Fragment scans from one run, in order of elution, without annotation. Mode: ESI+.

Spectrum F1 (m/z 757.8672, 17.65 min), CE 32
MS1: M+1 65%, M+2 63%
[698.4473,62%], [648.7016,54%], [598.8989,100%], [596.9071,60%]
[439.9080,58%], [434.7375,52%], [372.7140,54%], [303.8063,81%]
[184.0756,98%], [86.0965,94%], [60.0289,44%]

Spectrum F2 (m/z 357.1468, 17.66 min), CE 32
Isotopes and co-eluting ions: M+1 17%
[357.1417,100%], [346.9171,2%], [314.9580,3%], [308.9738,6%]
[296.9520,8%], [290.9592,6%], [284.2644,2%], [283.2603,4%]
[278.9391,3%], [272.9489,2%], [242.9012,1%], [220.8845,5%]
[218.8655,3%], [203.8772,1%], [202.8743,7%], [100.1109,3%]
[86.0952,2%], [80.9474,2%], [58.0652,1%]

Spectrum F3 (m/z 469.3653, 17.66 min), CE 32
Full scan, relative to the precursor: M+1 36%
[329.1722,100%], [189.0155,44%], [171.0064,23%]

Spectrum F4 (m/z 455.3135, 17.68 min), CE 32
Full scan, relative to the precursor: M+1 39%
[455.3175,100%], [302.7757,4%], [80.9481,3%], [69.1246,2%]
[50.5878,3%]

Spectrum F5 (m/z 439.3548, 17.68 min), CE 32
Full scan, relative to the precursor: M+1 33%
[439.3568,100%], [390.9383,2%], [217.9775,1%], [217.9265,2%]
[80.9478,2%]

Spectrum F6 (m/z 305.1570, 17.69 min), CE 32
[305.1579,100%], [290.9622,13%], [277.8534,3%], [272.9531,2%]
[242.9048,6%], [236.8788,2%], [234.8988,7%], [232.8835,3%]
[230.8650,3%], [221.8845,4%], [220.8838,46%], [219.8757,12%]
[218.8678,34%], [217.8563,3%], [216.8900,5%], [203.8796,9%]
[202.8734,28%], [201.8655,12%], [102.9480,2%], [84.9376,3%]
[67.9350,10%], [51.9402,6%]

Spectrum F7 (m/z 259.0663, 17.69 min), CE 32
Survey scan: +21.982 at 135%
[245.0504,100%], [231.0362,3%], [227.0507,9%], [220.8827,4%]
[219.8758,16%], [218.8677,15%], [215.0401,97%], [213.0290,6%]
[203.8825,4%], [201.8662,7%], [201.0254,7%], [197.0292,15%]
[185.0294,28%], [183.0148,6%], [170.1175,4%], [167.0193,9%]
[102.9477,2%], [84.9373,3%], [82.9445,4%], [80.9473,3%]
[67.9346,4%], [51.9402,3%]

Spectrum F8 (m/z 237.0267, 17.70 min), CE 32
[223.0637,100%], [222.9501,15%], [209.0300,15%], [207.0704,20%]
[205.0005,9%], [191.0194,21%], [160.9731,9%], [150.9889,13%]
[148.9734,11%], [126.9692,10%], [122.9744,8%], [120.9584,10%]
[108.9593,100%], [107.0509,10%], [106.9436,53%], [94.9433,9%]
[93.9349,10%], [91.0563,10%], [82.9441,12%], [76.9321,12%]
[73.0469,19%], [71.0490,27%]

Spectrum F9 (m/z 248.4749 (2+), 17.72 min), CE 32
[438.7615,19%], [289.9161,28%], [236.9580,25%], [236.4566,40%]
[235.0245,23%], [234.0293,50%], [233.1539,52%], [227.9503,21%]
[227.4511,100%], [220.4431,28%], [217.0093,19%], [216.0209,27%]
[189.0069,32%], [188.0231,74%], [186.0050,32%], [163.0412,22%]
[159.9294,20%], [159.0934,21%], [159.0677,89%], [147.9906,30%]
[146.9744,35%], [99.0442,27%]

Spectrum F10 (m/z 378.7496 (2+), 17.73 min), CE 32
[547.4119,17%], [378.7537,45%], [373.2023,31%], [349.9086,46%]
[328.1950,18%], [264.2691,83%], [256.2645,41%], [237.9870,23%]
[236.9898,50%], [234.9905,17%], [177.9666,44%], [176.9689,20%]
[174.9683,17%], [145.0495,45%], [127.0397,39%], [109.0284,18%]
[97.0287,100%], [95.0854,18%], [85.0285,94%], [71.0858,38%]
[69.0336,37%], [57.0702,55%]

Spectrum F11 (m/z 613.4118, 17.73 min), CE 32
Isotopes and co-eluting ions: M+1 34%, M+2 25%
[589.0203,3%], [329.1749,3%], [265.2709,14%], [264.3322,5%]
[264.2681,100%], [181.1476,2%], [99.0064,3%], [82.0650,4%]

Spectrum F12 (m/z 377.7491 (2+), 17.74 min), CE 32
[382.2029,20%], [370.2058,54%], [369.2152,28%], [368.7430,28%]
[358.4117,24%], [356.4185,25%], [350.4063,22%], [349.9090,60%]
[349.4082,100%], [340.4016,42%], [328.3966,20%], [328.1957,72%]
[316.9599,22%], [296.9532,31%], [278.9410,31%], [256.2631,42%]
[234.9908,52%], [202.8722,24%], [174.9698,31%], [121.1008,20%]
[85.0285,29%], [57.0702,46%]

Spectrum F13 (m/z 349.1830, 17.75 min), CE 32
[349.1833,100%], [320.9595,6%], [302.9468,4%], [272.9825,6%]
[232.9028,1%], [218.8890,4%], [216.8740,3%], [214.8935,1%]
[200.8790,4%], [164.9155,1%], [139.0166,1%], [91.0029,1%]

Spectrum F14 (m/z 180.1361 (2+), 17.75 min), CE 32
[177.9934,10%], [163.9772,47%], [163.0396,9%], [159.9827,15%]
[151.9877,25%], [149.9710,10%], [149.0233,14%], [145.9666,100%]
[144.9590,12%], [137.9729,8%], [134.9789,12%], [134.9543,9%]
[133.9771,30%], [127.9562,50%], [120.9794,13%], [119.9647,9%]
[115.9675,8%], [106.9805,8%], [93.9454,7%], [91.9663,9%]
[84.9595,8%], [83.9299,16%]

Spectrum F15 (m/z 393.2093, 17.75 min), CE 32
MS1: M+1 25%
[393.2070,100%], [349.4077,1%], [302.7568,1%], [270.2777,1%]
[266.9837,2%], [149.0593,2%], [135.0854,1%], [66.9572,1%]

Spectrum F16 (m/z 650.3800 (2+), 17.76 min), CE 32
[1278.7651,29%], [1277.7705,52%], [913.6350,7%], [912.6412,19%]
[750.5872,7%], [650.3775,100%], [632.6224,5%], [631.6245,19%]
[613.6019,4%], [388.1138,6%], [365.1004,3%], [283.2799,4%]
[282.2775,9%], [266.2733,6%], [265.2720,55%], [264.2684,62%]
[253.2747,3%], [252.2673,4%], [226.0662,3%], [184.0729,13%]
[133.2747,3%], [96.0540,3%]

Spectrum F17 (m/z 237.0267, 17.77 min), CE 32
[223.0641,94%], [222.9549,17%], [209.0336,17%], [207.0669,19%]
[204.9987,11%], [191.0197,16%], [189.0050,11%], [177.0024,9%]
[160.9741,12%], [150.9881,13%], [148.9733,10%], [126.9692,8%]
[122.9745,8%], [120.9576,11%], [108.9593,100%], [106.9439,45%]
[94.9429,11%], [93.9346,9%], [82.9442,13%], [76.9325,10%]
[73.0467,16%], [71.0490,23%]

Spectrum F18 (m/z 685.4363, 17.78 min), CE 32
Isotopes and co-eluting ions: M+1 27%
[685.4337,100%], [522.5406,1%], [448.4746,1%], [385.1281,1%]
[266.2774,6%], [265.2715,17%], [264.2676,16%], [184.0742,6%]
[100.9370,1%], [95.0847,1%], [80.9476,1%]

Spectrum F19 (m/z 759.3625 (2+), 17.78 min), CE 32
[920.8323,11%], [757.8599,25%], [743.8654,8%], [612.8854,9%]
[600.8950,12%], [599.8923,43%], [598.8925,100%], [597.9017,12%]
[596.8945,25%], [584.8948,11%], [538.8752,9%], [453.9238,9%]
[440.9214,8%], [439.9160,44%], [437.9213,10%], [435.9254,14%]
[405.8696,13%], [397.9030,9%], [377.8748,8%], [307.7988,8%]
[291.8029,10%], [184.0736,80%]

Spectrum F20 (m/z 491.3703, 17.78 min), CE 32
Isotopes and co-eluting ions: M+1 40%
[266.9589,38%], [202.1127,36%], [90.9767,38%], [90.9310,37%]
[82.9439,58%], [80.9475,100%]

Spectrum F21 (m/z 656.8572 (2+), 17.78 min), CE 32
[576.6516,15%], [366.1319,28%], [279.0036,16%], [274.0955,32%]
[237.0806,76%], [236.2366,44%], [204.0858,82%], [186.0760,33%]
[168.0665,54%], [138.0553,100%], [126.0558,34%]

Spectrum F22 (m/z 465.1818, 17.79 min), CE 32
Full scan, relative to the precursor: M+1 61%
[454.9105,20%], [437.1512,47%], [433.3686,28%], [423.1368,94%]
[419.1436,55%], [405.1275,57%], [341.0681,13%], [327.0600,33%]
[290.1555,13%], [288.1393,97%], [286.9911,28%], [281.2374,12%]
[260.1088,32%], [246.0905,100%], [232.0760,33%], [202.0302,15%]
[181.0546,14%], [112.8457,12%], [80.9485,20%]

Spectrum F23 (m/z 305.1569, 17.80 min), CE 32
[305.1581,100%], [290.9629,15%], [277.8532,3%], [272.9534,3%]
[242.9057,7%], [234.8999,9%], [232.8822,3%], [230.8661,4%]
[221.8842,5%], [220.8840,49%], [219.8749,14%], [218.8681,39%]
[217.8565,3%], [216.8909,5%], [203.8793,10%], [202.8733,32%]
[201.8658,16%], [200.8577,2%], [102.9485,3%], [84.9378,4%]
[67.9350,12%], [51.9403,8%]

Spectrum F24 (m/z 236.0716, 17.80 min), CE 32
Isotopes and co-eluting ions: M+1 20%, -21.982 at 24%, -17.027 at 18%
[221.9547,12%], [207.9675,20%], [193.9933,10%], [190.0395,10%]
[189.9558,16%], [176.0220,33%], [175.9965,18%], [174.0065,79%]
[130.9431,21%], [127.9672,15%], [125.9716,32%], [119.9506,10%]
[108.9592,18%], [107.9615,100%], [106.9640,16%], [105.0330,16%]
[101.9401,11%], [90.9765,9%], [83.9296,19%], [82.9445,10%]
[80.9477,16%], [51.9402,23%]

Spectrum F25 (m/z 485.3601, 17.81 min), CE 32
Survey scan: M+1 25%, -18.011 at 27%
[467.3451,40%], [456.9185,37%], [313.9578,76%], [268.9675,39%]
[219.0636,100%], [154.0933,25%], [82.9449,34%], [80.9485,54%]
[65.0688,23%], [62.0679,29%]

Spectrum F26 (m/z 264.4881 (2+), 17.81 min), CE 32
[289.9172,14%], [243.4655,21%], [241.8600,7%], [236.9568,17%]
[236.4567,46%], [234.9592,14%], [234.4594,48%], [229.9509,6%]
[229.4494,7%], [227.9523,33%], [227.4514,100%], [220.4436,23%]
[218.4485,7%], [210.8805,9%], [209.8787,8%], [208.8857,8%]
[146.9738,16%], [128.9638,9%], [96.9376,8%], [80.9479,8%]
[74.9371,15%], [57.9352,9%]

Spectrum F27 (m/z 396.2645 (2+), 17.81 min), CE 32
[496.2450,7%], [387.7617,9%], [380.7505,13%], [380.2531,4%]
[371.7456,43%], [371.2460,30%], [370.7433,18%], [311.2112,13%]
[300.1603,6%], [294.1559,8%], [293.6534,5%], [293.1516,23%]
[286.1451,3%], [264.2682,6%], [259.0011,9%], [184.0735,100%]
[159.1265,6%], [125.0005,6%], [102.0914,3%], [93.0700,3%]
[86.0964,16%], [80.9482,4%]

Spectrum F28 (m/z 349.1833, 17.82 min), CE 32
[349.1832,100%], [320.9616,6%], [302.9483,5%], [272.9813,7%]
[232.9039,1%], [218.8898,4%], [216.8744,3%], [200.8782,5%]
[139.0143,2%], [111.0052,1%], [97.9511,1%], [83.9087,1%]

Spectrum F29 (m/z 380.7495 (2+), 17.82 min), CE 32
[496.2451,6%], [380.7506,10%], [372.2467,12%], [371.7452,27%]
[371.2487,11%], [370.7405,5%], [294.1542,8%], [293.6545,5%]
[293.1527,15%], [264.2696,5%], [259.0021,14%], [185.0770,5%]
[184.0738,100%], [184.0363,4%], [125.0004,7%], [104.1072,4%]
[100.1124,17%], [95.0852,6%], [93.0698,5%], [86.0967,14%]
[67.0544,4%], [57.0702,6%]

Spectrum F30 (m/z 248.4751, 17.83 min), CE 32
[235.0182,21%], [233.1539,49%], [227.9532,32%], [217.0163,19%]
[189.0090,37%], [188.0226,70%], [186.0077,24%], [159.0659,100%]
[147.9922,33%], [146.9744,42%], [128.9657,19%], [115.0740,18%]
[99.0441,23%]

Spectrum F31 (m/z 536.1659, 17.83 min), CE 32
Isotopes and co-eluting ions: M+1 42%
[518.4984,7%], [503.1001,7%], [415.0354,17%], [359.0276,9%]
[344.9751,13%], [299.0609,100%], [283.0277,7%], [281.0516,19%]
[262.2525,48%], [239.0946,8%], [225.0410,6%], [216.0967,5%]
[184.0745,8%], [167.0561,23%], [149.0448,23%], [91.0550,12%]
[73.0467,14%]

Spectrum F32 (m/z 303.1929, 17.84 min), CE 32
[288.9699,33%], [275.8504,30%], [274.9025,86%], [271.1517,16%]
[257.8443,19%], [244.8899,55%], [232.8963,20%], [226.8791,18%]
[218.8913,100%], [217.8743,15%], [216.8734,72%], [202.8848,19%]
[200.8768,74%], [199.8710,18%], [184.0730,47%]

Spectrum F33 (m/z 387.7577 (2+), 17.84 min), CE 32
[496.2488,6%], [387.7577,5%], [380.7498,5%], [372.2456,13%]
[371.7458,37%], [371.2493,25%], [370.7355,7%], [362.2592,3%]
[301.1583,3%], [300.1596,6%], [294.1560,15%], [293.6537,8%]
[293.1515,22%], [264.2678,8%], [259.0017,12%], [185.0758,5%]
[184.0735,100%], [124.9998,6%], [104.1069,5%], [93.0696,3%]
[86.0965,15%], [57.0702,4%]

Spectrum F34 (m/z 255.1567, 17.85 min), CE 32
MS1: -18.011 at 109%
[241.0378,75%], [216.8920,40%], [212.8785,45%], [87.0806,100%]

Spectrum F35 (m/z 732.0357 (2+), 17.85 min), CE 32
[884.4855,3%], [759.4931,3%], [732.0355,29%], [723.0304,4%]
[523.2616,4%], [522.2640,13%], [521.2656,21%], [520.5095,9%]
[502.4990,8%], [472.7828,3%], [472.2845,10%], [471.7843,10%]
[463.2810,3%], [462.7809,3%], [280.2634,5%], [264.2686,11%]
[259.0014,3%], [258.0032,4%], [185.0769,4%], [184.0735,100%]
[125.0002,6%], [104.1070,14%]

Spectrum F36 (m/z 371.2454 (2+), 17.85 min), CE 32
[362.7600,4%], [362.2605,13%], [322.9523,7%], [311.2941,4%]
[310.9334,5%], [304.9404,11%], [300.1599,5%], [294.1577,5%]
[293.6508,6%], [293.1519,17%], [292.9207,4%], [264.2690,10%]
[259.0034,6%], [202.8721,6%], [185.0787,3%], [184.0735,100%]
[180.9566,3%], [162.9471,3%], [124.9998,6%], [93.0694,3%]
[86.0963,12%], [57.0703,3%]

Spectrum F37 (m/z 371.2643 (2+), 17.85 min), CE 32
[362.7580,3%], [362.2604,13%], [322.9512,8%], [310.9327,4%]
[304.9401,12%], [300.1606,5%], [294.1560,6%], [293.6533,6%]
[293.1517,21%], [292.9193,3%], [286.9316,3%], [264.2700,8%]
[259.0014,5%], [256.0036,4%], [218.8684,3%], [202.8726,8%]
[185.0775,3%], [184.0735,100%], [162.9470,3%], [125.0002,6%]
[86.0964,15%], [57.0702,3%]

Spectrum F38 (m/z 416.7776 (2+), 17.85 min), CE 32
[524.2327,6%], [408.2691,7%], [387.7568,8%], [386.2604,9%]
[380.7559,11%], [371.7420,33%], [371.2425,31%], [370.7479,17%]
[370.2451,48%], [323.5062,6%], [294.1604,21%], [293.1539,20%]
[264.2695,8%], [256.0030,12%], [185.0748,8%], [184.0732,100%]
[156.1346,5%], [93.0708,6%], [86.0965,13%], [80.8064,5%]

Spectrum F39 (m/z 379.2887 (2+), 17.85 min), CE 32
[493.2500,10%], [461.3037,8%], [434.1725,14%], [372.2811,14%]
[370.7474,25%], [370.2457,100%], [369.7457,16%], [363.2761,16%]
[354.7747,9%], [264.2689,13%], [256.0022,42%], [255.0052,8%]
[237.9915,9%], [196.9305,9%], [184.0732,37%], [121.1014,9%]
[104.1070,13%], [95.0856,8%], [93.0698,11%], [86.0963,18%]
[81.0696,8%], [67.0541,10%]

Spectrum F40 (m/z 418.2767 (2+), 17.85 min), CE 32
[496.2530,6%], [387.7602,10%], [381.2525,5%], [380.7479,18%]
[380.2483,8%], [372.7435,4%], [372.2479,15%], [371.7436,33%]
[371.2440,36%], [370.7451,17%], [302.7735,5%], [300.1628,5%]
[294.1533,13%], [293.6520,4%], [293.1526,12%], [264.2678,6%]
[259.0033,9%], [184.0734,100%], [184.0361,5%], [125.0003,5%]
[93.0698,5%], [86.0962,14%]

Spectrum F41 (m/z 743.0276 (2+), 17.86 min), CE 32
[743.0253,37%], [726.5609,34%], [725.5566,90%], [684.4550,13%]
[683.4576,63%], [667.4875,20%], [666.4857,79%], [543.4927,22%]
[542.4904,88%], [523.2626,26%], [522.2640,100%], [521.2642,89%]
[483.2745,31%], [482.7687,18%], [463.1896,21%], [264.2693,29%]
[259.0005,17%], [206.0543,29%], [184.0736,32%], [162.9557,31%]
[146.9818,38%], [104.1069,48%]

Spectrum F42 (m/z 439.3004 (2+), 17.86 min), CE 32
[522.2656,13%], [521.2744,12%], [380.7527,22%], [372.7475,13%]
[372.2461,21%], [371.7462,65%], [371.2494,23%], [370.7407,20%]
[293.1512,16%], [264.2675,12%], [259.0011,13%], [214.7961,8%]
[184.0737,100%], [99.0801,14%], [96.4890,8%], [87.0801,22%]
[86.0964,12%], [77.2707,8%], [70.2737,8%]

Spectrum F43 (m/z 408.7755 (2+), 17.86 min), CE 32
[376.7521,34%], [370.2474,54%], [367.7404,15%], [302.7756,16%]
[264.2681,19%], [184.0741,100%], [180.0458,56%], [86.0962,16%]
[67.0550,14%]

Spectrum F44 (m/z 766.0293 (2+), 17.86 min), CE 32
[743.5205,33%], [743.0231,49%], [742.5288,20%], [726.5579,20%]
[725.5667,73%], [701.8719,13%], [667.4875,15%], [666.4814,58%]
[542.4900,53%], [523.2728,17%], [522.2635,100%], [521.2618,47%]
[483.2703,24%], [463.1964,14%], [333.5853,11%], [302.7875,11%]
[264.2699,26%], [218.2241,10%], [184.0724,47%], [146.9815,25%]

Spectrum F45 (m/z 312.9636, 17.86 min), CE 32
[299.0623,100%], [296.9544,97%], [283.0307,18%], [281.0525,27%]
[278.9433,36%], [266.8726,16%], [220.8851,40%], [218.8708,31%]
[202.8737,58%], [149.0235,44%], [91.0549,62%], [67.9360,21%]

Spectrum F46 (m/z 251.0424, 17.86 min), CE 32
[219.0149,28%], [173.0121,52%], [161.0126,24%], [98.9842,100%]

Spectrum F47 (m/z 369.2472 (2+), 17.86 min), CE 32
[369.2483,76%], [349.5313,45%], [334.4044,41%], [302.9431,53%]
[184.0728,100%], [179.4491,45%], [92.3092,37%], [67.4101,34%]

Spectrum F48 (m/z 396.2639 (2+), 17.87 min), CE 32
[558.4190,3%], [496.2491,5%], [380.7495,10%], [380.2503,4%]
[371.7453,38%], [371.2457,33%], [370.7428,14%], [370.2388,3%]
[300.1590,8%], [294.6612,3%], [294.1589,13%], [293.6567,6%]
[293.1517,27%], [264.2694,6%], [259.0020,9%], [185.0767,3%]
[184.0735,100%], [125.0004,5%], [104.1070,3%], [86.0964,13%]
[81.0698,3%], [57.0700,3%]

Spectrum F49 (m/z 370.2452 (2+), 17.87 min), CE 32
[493.2495,6%], [434.1719,8%], [370.2461,100%], [335.3959,6%]
[322.9523,21%], [311.2948,30%], [310.9342,11%], [304.9410,18%]
[264.2683,11%], [256.0034,44%], [220.8825,8%], [218.8680,9%]
[202.8744,11%], [196.9298,4%], [184.0737,58%], [125.0007,5%]
[95.0853,6%], [93.0701,7%], [86.0962,15%], [83.0857,5%]
[67.0543,5%], [57.0705,5%]

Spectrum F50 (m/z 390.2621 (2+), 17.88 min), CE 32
[376.9231,34%], [373.7527,24%], [358.9551,22%], [300.9496,37%]
[296.0397,29%], [295.6512,27%], [282.9391,25%], [282.0236,21%]
[281.2489,18%], [277.7314,20%], [264.2713,30%], [236.9633,25%]
[184.0719,100%], [144.9962,30%], [141.2325,19%], [86.0960,48%]
[67.4188,14%], [55.8908,16%]

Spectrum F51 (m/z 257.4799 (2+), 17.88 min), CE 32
[302.7765,18%], [274.9836,12%], [242.9944,14%], [236.4593,22%]
[227.4542,25%], [224.9886,36%], [219.8799,16%], [218.8812,38%]
[217.8802,39%], [210.9721,100%], [203.8862,20%], [202.8864,58%]
[201.8717,12%], [199.8735,13%], [196.9562,65%], [194.9772,43%]
[180.9612,77%], [146.9738,17%], [140.0689,20%], [125.0266,38%]
[102.9480,13%], [87.0807,15%]

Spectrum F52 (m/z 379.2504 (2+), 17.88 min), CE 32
[493.2416,12%], [434.1754,9%], [372.7797,10%], [372.2785,22%]
[370.7481,34%], [370.2450,100%], [369.7454,21%], [363.7819,12%]
[363.2720,25%], [354.2716,16%], [264.2711,17%], [256.0019,49%]
[196.9280,9%], [184.0742,38%], [121.1007,9%], [104.1071,17%]
[95.0851,9%], [93.0704,15%], [86.0959,12%], [81.0701,10%]
[79.0546,11%], [57.0698,10%]

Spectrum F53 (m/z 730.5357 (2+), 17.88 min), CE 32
[881.4901,14%], [804.4058,8%], [730.5367,100%], [721.5303,11%]
[520.5083,25%], [519.2654,11%], [502.4988,23%], [471.2849,14%]
[470.7840,49%], [470.2845,13%], [462.2834,10%], [461.7786,35%]
[460.1921,10%], [432.2428,15%], [361.9846,16%], [335.9665,7%]
[280.2631,14%], [264.2683,37%], [256.0025,9%], [211.0327,19%]
[184.0735,75%], [104.1070,34%]

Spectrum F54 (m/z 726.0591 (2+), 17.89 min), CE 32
[667.4863,22%], [666.4837,91%], [543.4938,21%], [542.4909,100%]
[520.5066,2%], [502.4978,3%], [280.2645,2%], [146.9818,27%]

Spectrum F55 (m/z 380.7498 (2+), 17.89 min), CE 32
[663.9645,9%], [372.2449,9%], [371.7473,33%], [371.2443,16%]
[353.9078,9%], [293.1531,11%], [259.0026,16%], [184.0734,100%]
[129.9024,8%], [100.1124,10%], [86.0969,13%]

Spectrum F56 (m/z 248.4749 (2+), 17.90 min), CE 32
[397.6094,18%], [289.9199,28%], [236.4572,52%], [235.0155,26%]
[234.0298,60%], [233.1560,30%], [229.4529,23%], [227.4525,100%]
[220.4456,57%], [217.0168,20%], [203.8790,18%], [189.0081,32%]
[188.0214,84%], [186.0052,28%], [159.0655,91%], [147.9921,32%]
[146.9742,50%], [128.9633,20%], [115.0750,21%], [113.0605,22%]
[99.0449,28%], [96.9380,25%]

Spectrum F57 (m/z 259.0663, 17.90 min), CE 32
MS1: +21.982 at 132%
[245.1086,4%], [245.0507,100%], [231.0394,7%], [227.0555,9%]
[220.8847,4%], [219.8757,17%], [218.8684,16%], [215.0402,96%]
[213.0265,4%], [212.9730,3%], [203.8805,4%], [201.8667,6%]
[201.0270,7%], [197.0301,12%], [185.0608,3%], [185.0293,29%]
[183.0147,5%], [170.1181,4%], [167.0190,9%], [84.9386,2%]
[83.9305,2%], [67.9350,5%]

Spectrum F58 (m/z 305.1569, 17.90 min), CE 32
[305.1576,100%], [290.9618,14%], [272.9505,2%], [242.9046,7%]
[236.8781,2%], [234.8990,9%], [232.8819,3%], [230.8665,4%]
[221.8848,5%], [220.8839,51%], [219.8744,14%], [218.8681,39%]
[217.8603,3%], [216.8900,6%], [203.8794,11%], [202.8733,35%]
[201.8652,14%], [184.8630,2%], [102.9477,2%], [84.9379,4%]
[67.9350,12%], [51.9403,6%]

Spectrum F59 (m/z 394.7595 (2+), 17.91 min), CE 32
[493.2449,7%], [434.1706,6%], [386.2588,12%], [379.2530,9%]
[370.3535,3%], [370.2450,100%], [369.7450,23%], [369.2501,10%]
[264.2687,9%], [260.1342,4%], [256.0034,26%], [255.0059,5%]
[254.0068,4%], [247.1287,3%], [184.0731,21%], [121.1011,3%]
[95.0855,6%], [93.0698,8%], [86.0963,8%], [81.0699,4%]
[79.0540,4%], [57.0699,4%]

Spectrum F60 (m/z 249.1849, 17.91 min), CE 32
[249.1859,100%], [236.9548,1%], [235.0197,2%], [233.1542,9%]
[227.9505,1%], [209.8750,1%], [208.8801,1%], [203.0247,1%]
[202.8726,1%], [189.0077,3%], [163.0391,1%], [161.0984,1%]
[147.9910,3%], [146.9744,2%], [115.0759,2%], [96.9380,2%]

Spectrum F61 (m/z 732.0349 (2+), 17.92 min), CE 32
[884.4749,6%], [732.0342,33%], [723.5294,4%], [723.0227,5%]
[523.2617,6%], [522.2623,14%], [521.2644,11%], [520.5038,9%]
[502.4996,7%], [478.3289,5%], [472.7862,4%], [472.2856,11%]
[463.2781,4%], [450.2979,4%], [280.2648,4%], [264.2665,11%]
[259.0013,4%], [185.0775,4%], [184.0735,100%], [146.9818,4%]
[125.0002,7%], [104.1071,14%]

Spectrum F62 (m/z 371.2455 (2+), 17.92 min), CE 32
[362.2614,18%], [355.0699,10%], [342.8957,11%], [340.9654,8%]
[336.9705,14%], [335.3958,8%], [328.9455,19%], [324.9494,26%]
[323.9541,10%], [322.9523,100%], [312.2990,11%], [311.2937,26%]
[310.9322,55%], [304.9415,79%], [293.1534,9%], [292.9227,18%]
[286.9305,18%], [220.8842,28%], [218.8675,29%], [202.8736,54%]
[184.0735,74%], [86.0967,12%]

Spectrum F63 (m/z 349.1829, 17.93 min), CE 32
[349.1830,100%], [320.9616,6%], [303.1463,1%], [302.9467,5%]
[302.8041,1%], [292.3515,1%], [281.1866,1%], [272.9837,7%]
[228.8712,1%], [225.7755,1%], [218.8912,5%], [216.8717,4%]
[202.8638,1%], [200.8783,5%], [189.0059,1%], [139.0157,2%]
[89.9187,1%]

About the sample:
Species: Homo sapiens
Acquired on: Thermo Q Exactive HF-X Orbitrap
Material: seminal plasma
Birth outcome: Live birth
Clinical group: normal semen quality
Sample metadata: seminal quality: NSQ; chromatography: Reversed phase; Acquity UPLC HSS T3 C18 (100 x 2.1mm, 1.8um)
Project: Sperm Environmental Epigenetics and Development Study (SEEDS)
